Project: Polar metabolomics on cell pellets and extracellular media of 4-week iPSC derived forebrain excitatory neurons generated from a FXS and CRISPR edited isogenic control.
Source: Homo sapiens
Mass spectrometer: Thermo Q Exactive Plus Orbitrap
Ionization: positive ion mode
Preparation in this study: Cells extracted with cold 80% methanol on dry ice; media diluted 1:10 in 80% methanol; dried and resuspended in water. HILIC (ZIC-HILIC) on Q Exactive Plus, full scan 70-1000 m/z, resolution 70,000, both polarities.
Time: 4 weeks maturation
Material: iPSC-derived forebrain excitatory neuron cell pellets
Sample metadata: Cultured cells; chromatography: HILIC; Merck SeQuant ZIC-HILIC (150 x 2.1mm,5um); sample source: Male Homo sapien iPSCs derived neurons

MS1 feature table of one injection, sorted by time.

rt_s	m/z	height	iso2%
187	142.061	4.7e4	-
187	239.128	4.4e4	-
188	229.118	9.5e4	-
188	398.232	6.4e4	-
188	84.064	6.0e4	-
188	124.053	3.7e4	-
189	132.056	1.0e5	-
189	172.170	7.6e4	-
189	981.277	6.8e4	-
189	980.276	6.7e4	-
189	178.109	6.1e4	-
189	269.211	5.9e4	-
189	246.206	5.1e4	-
189	153.091	4.4e4	-
189	340.394	3.6e4	-
191	170.096	7.2e4	-
191	286.311	5.1e4	-
192	80.025	9.3e5	8
192	80.021	3.3e5	-
192	79.024	2.9e5	-
192	909.256	9.6e4	-
192	220.108	6.9e4	-
192	185.129	6.2e4	-
192	531.407	5.7e4	-
192	286.958	5.3e4	-
192	423.087	5.2e4	-
194	79.019	2.9e5	-
194	97.040	1.1e5	-
194	79.026	9.6e4	-
194	164.082	9.2e4	-
194	228.123	4.8e4	-
194	133.064	4.8e4	-
195	289.162	4.7e5	-
195	305.136	3.0e5	-
195	110.072	2.5e5	-
195	235.119	1.1e5	-
195	168.096	1.0e5	-
195	186.222	9.1e4	-
195	246.196	6.3e4	-
195	128.144	6.0e4	-
195	167.118	5.1e4	-
197	112.076	1.4e5	-
197	196.119	8.4e4	-
197	369.428	4.7e4	-
198	116.071	8.8e5	-
198	222.149	1.2e5	-
198	100.040	9.1e4	-
198	212.033	8.3e4	-
198	246.149	7.8e4	-
198	115.050	4.5e4	-
198	240.142	4.3e4	-
198	210.149	3.3e4	-
200	167.093	8.8e5	-
200	246.157	3.9e5	-
200	246.159	3.0e5	-
200	115.070	5.6e4	-
200	182.118	5.1e4	-
200	187.144	4.9e4	-
200	233.151	4.9e4	-
200	104.037	4.9e4	-
200	238.180	4.6e4	-
200	148.043	4.1e4	-
201	227.122	8.6e4	-
201	246.134	7.4e4	-
201	343.306	6.3e4	-
201	214.108	5.6e4	-
201	108.056	4.7e4	-
201	628.194	4.7e4	-
201	180.045	4.5e4	-
201	140.038	4.1e4	-
202	153.066	1.4e5	-
202	544.232	8.7e4	-
202	165.102	5.1e4	-
202	455.185	4.7e4	-
202	150.066	4.5e4	-
202	357.160	4.0e4	-
204	148.097	4.2e5	16
204	378.138	1.2e5	-
204	280.162	5.5e4	-
204	249.177	5.4e4	-
204	135.117	5.3e4	-
204	239.128	5.3e4	-
204	246.045	5.0e4	-
204	96.056	4.5e4	-
205	85.029	4.4e5	-
205	170.092	1.6e5	-
205	252.109	1.5e5	-
205	250.093	1.2e5	-
205	263.096	1.1e5	-
205	217.118	1.1e5	-
205	339.264	6.7e4	-
205	139.098	5.9e4	-
205	560.470	5.6e4	-
205	246.295	5.0e4	-
205	180.113	4.4e4	-
205	258.242	4.2e4	-
205	221.074	4.0e4	-
205	371.101	3.0e4	-
207	106.087	2.6e5	-
207	247.168	2.0e5	-
207	188.092	1.2e5	-
207	266.080	8.5e4	-
207	206.067	6.2e4	-
207	197.103	5.9e4	-
207	166.975	5.2e4	-
207	223.169	5.1e4	-
207	142.061	4.9e4	-
207	285.180	3.4e4	-
208	187.097	2.4e5	-
208	149.071	1.3e5	-
208	731.605	6.4e4	-
208	236.164	5.7e4	-
208	156.150	5.6e4	-
208	214.099	5.4e4	-
208	191.093	5.2e4	-
208	142.159	4.3e4	-
208	309.227	4.0e4	-
210	128.954	8.2e5	-
210	182.165	1.5e5	-
210	169.097	1.1e5	-
210	265.154	6.8e4	-
210	269.160	3.5e4	-
211	115.123	5.1e5	-
211	134.081	1.9e5	-
211	168.077	6.4e4	-
211	160.901	5.9e4	-
211	445.164	5.1e4	-
211	168.946	4.5e4	-
213	114.066	9.4e5	-
213	111.092	8.4e5	-
213	246.153	1.2e5	-
213	208.133	9.1e4	-
213	208.170	8.7e4	-
213	709.514	6.0e4	-
213	376.306	5.2e4	-
213	531.408	4.6e4	-
213	231.134	4.2e4	-
214	121.040	5.2e5	-
214	85.029	4.9e5	-
214	248.175	4.5e5	-
214	134.060	3.1e5	-
214	246.180	2.5e5	-
214	356.156	2.3e5	-
214	320.295	1.1e5	-
214	102.055	8.8e4	-
214	234.185	8.4e4	-
214	117.066	6.8e4	-
214	200.237	6.2e4	-
214	156.991	5.9e4	-
214	133.079	5.2e4	-
214	209.154	4.4e4	-
214	256.059	4.1e4	-
216	116.071	9.2e5	-
216	100.112	8.5e5	-
216	244.154	5.2e5	-
216	139.050	4.2e5	-
216	126.055	2.4e5	-
216	144.927	2.3e5	-
216	294.254	2.0e5	-
216	550.628	8.0e4	-
216	150.077	5.4e4	-
216	196.078	5.4e4	-
216	191.029	5.4e4	-
216	296.052	5.1e4	-
216	103.087	4.8e4	-
216	159.100	4.6e4	-
216	215.077	4.0e4	-
217	124.076	1.2e5	-
217	157.097	1.0e5	-
217	343.306	6.8e4	-
217	78.956	5.9e4	-
217	369.428	5.1e4	-
217	101.035	5.0e4	-
217	171.088	4.9e4	-
218	134.060	3.1e5	-
218	388.342	1.0e5	-
218	400.244	8.3e4	-
218	245.101	6.7e4	-
218	158.165	5.6e4	-
218	93.045	5.2e4	-
218	99.067	4.6e4	-
220	245.158	1.0e5	-
220	273.070	9.5e4	-
220	213.160	9.0e4	-
220	232.181	8.5e4	-
220	228.123	6.3e4	-
220	286.237	4.6e4	-
220	186.076	4.0e4	-
221	176.092	5.9e4	-
221	244.264	5.0e4	-
221	123.117	3.8e4	-
223	169.069	2.0e5	-
223	131.082	6.1e4	-
223	97.992	5.7e4	-
223	982.275	5.6e4	-
223	171.078	5.3e4	-
223	94.046	4.3e4	-
223	353.207	4.1e4	-
223	786.598	4.0e4	-
224	113.071	3.1e5	-
224	105.045	1.4e5	-
224	122.060	9.5e4	-
224	150.066	5.9e4	-
224	234.918	5.2e4	-
224	172.112	3.6e4	-
224	142.098	3.6e4	-
226	226.119	6.8e5	-
226	167.082	1.2e5	-
226	185.092	1.1e5	-
226	209.102	6.3e4	-
227	289.162	3.0e5	-
227	305.135	1.7e5	-
227	245.136	1.4e5	-
227	140.107	6.7e4	-
227	120.056	5.8e4	-
227	166.123	5.2e4	-
227	192.138	4.7e4	-
227	183.113	3.3e4	-
229	104.037	5.2e4	-
230	143.154	2.6e5	-
230	232.170	1.4e5	-
230	168.138	1.2e5	-
230	232.135	7.7e4	-
230	232.177	7.6e4	-
230	151.061	5.8e4	-
230	331.129	4.1e4	-
230	130.162	4.0e4	-
231	144.102	5.1e5	-
231	130.123	1.6e5	-
231	127.050	5.3e4	-
231	136.112	5.0e4	-
233	100.113	8.3e5	-
233	233.152	2.1e5	-
233	112.095	9.0e4	-
233	123.092	7.7e4	-
233	154.123	7.2e4	-
233	176.092	6.8e4	-
233	146.154	6.4e4	-
233	153.077	6.3e4	-
233	189.123	5.8e4	-
233	166.975	4.5e4	-
233	184.133	4.3e4	-
233	445.164	4.3e4	-
233	71.049	3.8e4	-
234	312.130	5.8e4	-
234	130.050	5.6e4	-
234	163.112	5.1e4	-
234	224.128	4.2e4	-
234	182.081	4.0e4	-
236	232.166	3.5e5	-
236	232.164	2.6e5	-
236	173.081	1.4e5	-
236	232.139	1.2e5	-
236	230.139	6.9e4	-
236	370.046	5.7e4	-
236	84.064	5.5e4	-
236	417.376	5.2e4	-
236	210.149	4.9e4	-
236	165.102	4.4e4	-
236	214.080	4.1e4	-
236	311.269	4.0e4	-
237	90.092	7.8e5	-
237	162.112	1.0e5	-
237	304.074	7.9e4	-
237	182.118	5.9e4	-
237	197.128	5.9e4	-
237	532.439	4.8e4	-
237	664.456	3.8e4	-
237	213.094	3.7e4	-
239	154.098	9.9e4	-
239	215.158	5.2e4	-
239	254.175	4.4e4	-
240	193.109	6.2e4	-
240	154.990	5.0e4	-
240	123.081	5.0e4	-
242	114.092	9.3e5	-
242	232.130	9.1e4	-
242	220.097	8.7e4	-
242	340.259	8.0e4	-
242	232.174	6.7e4	-
242	142.159	6.2e4	-
242	369.428	5.0e4	-
242	158.165	4.9e4	-
242	680.480	4.4e4	-
242	89.060	4.2e4	-
242	147.055	4.1e4	-
242	237.164	4.0e4	-
243	257.149	8.3e4	-
243	234.917	4.1e4	-
243	268.112	3.8e4	-
243	83.050	3.4e4	-
244	269.100	8.5e4	-
244	110.097	5.9e4	-
244	116.127	5.3e4	-
244	119.090	5.0e4	-
244	531.407	4.4e4	-
244	166.123	4.2e4	-
244	201.160	4.0e4	-
244	371.101	4.0e4	-
244	133.064	3.9e4	-
246	88.022	1.7e5	-
246	232.118	8.7e4	-
246	405.199	8.4e4	-
246	260.149	7.9e4	-
246	628.194	4.1e4	-
247	178.086	6.1e4	-
247	156.150	5.4e4	-
247	269.161	5.3e4	-
247	223.169	4.5e4	-
247	166.975	3.8e4	-
247	142.061	3.7e4	-
249	149.082	1.1e5	-
249	280.056	8.8e4	-
249	117.066	7.1e4	-
249	153.102	7.1e4	-
249	170.093	6.9e4	-
249	313.176	6.5e4	-
249	112.040	5.3e4	-
249	94.046	4.3e4	-
249	108.056	3.9e4	-
249	276.180	3.7e4	-
249	239.128	3.6e4	-
250	128.082	1.5e5	-
250	148.087	7.9e4	-
250	204.049	5.9e4	-
250	505.174	5.3e4	-
250	236.164	5.0e4	-
250	376.306	4.5e4	-
250	154.134	4.5e4	-
250	290.269	4.2e4	-
250	184.108	4.2e4	-
250	203.184	3.9e4	-
252	90.092	7.8e5	-
252	73.077	7.7e5	-
252	102.092	3.7e5	-
252	155.154	1.7e5	-
252	134.027	1.3e5	-
252	180.138	1.2e5	-
252	261.110	7.8e4	-
252	155.107	6.0e4	-
252	436.342	5.7e4	-
252	309.227	5.4e4	-
252	245.136	4.9e4	-
252	127.062	4.5e4	-
252	188.107	3.6e4	-
253	120.102	2.1e5	-
253	150.103	7.4e4	-
253	216.123	5.1e4	-
253	126.128	4.9e4	-
253	429.279	4.3e4	-
253	211.181	3.9e4	-
255	180.102	2.2e5	-
255	186.222	5.6e4	-
255	157.170	5.5e4	-
255	369.428	5.4e4	-
255	179.126	5.3e4	-
255	105.074	5.2e4	-
255	980.276	4.9e4	-
255	185.129	4.1e4	-
255	114.094	3.3e4	-
256	88.113	3.2e5	-
256	219.134	8.1e4	-
256	222.085	5.6e4	-
256	326.280	5.1e4	-
256	560.471	4.7e4	-
256	135.067	4.7e4	-
256	195.113	4.1e4	-
258	220.127	2.2e5	-
258	220.133	1.6e5	-
258	416.373	1.6e5	-
258	105.045	1.4e5	-
258	162.998	8.7e4	-
258	307.130	6.7e4	-
258	200.103	5.6e4	-
258	133.076	4.1e4	-
258	136.112	4.0e4	-
258	199.176	3.6e4	-
259	184.097	5.5e5	-
259	220.104	1.1e5	-
259	168.113	8.3e4	-
259	453.343	6.5e4	-
259	131.082	4.9e4	-
259	260.160	4.9e4	-
259	142.098	4.8e4	-
259	87.064	4.2e4	-
259	135.081	4.0e4	-
260	74.061	7.8e5	-
260	264.082	4.1e5	-
260	164.092	1.8e5	-
260	286.064	7.3e4	-
260	223.021	5.5e4	-
260	283.114	4.7e4	-
260	101.035	4.5e4	-
262	134.118	3.5e5	-
262	132.066	2.3e5	-
262	221.116	1.8e5	-
262	203.111	1.5e5	-
262	369.149	1.3e5	-
262	461.210	9.0e4	-
262	218.124	6.1e4	-
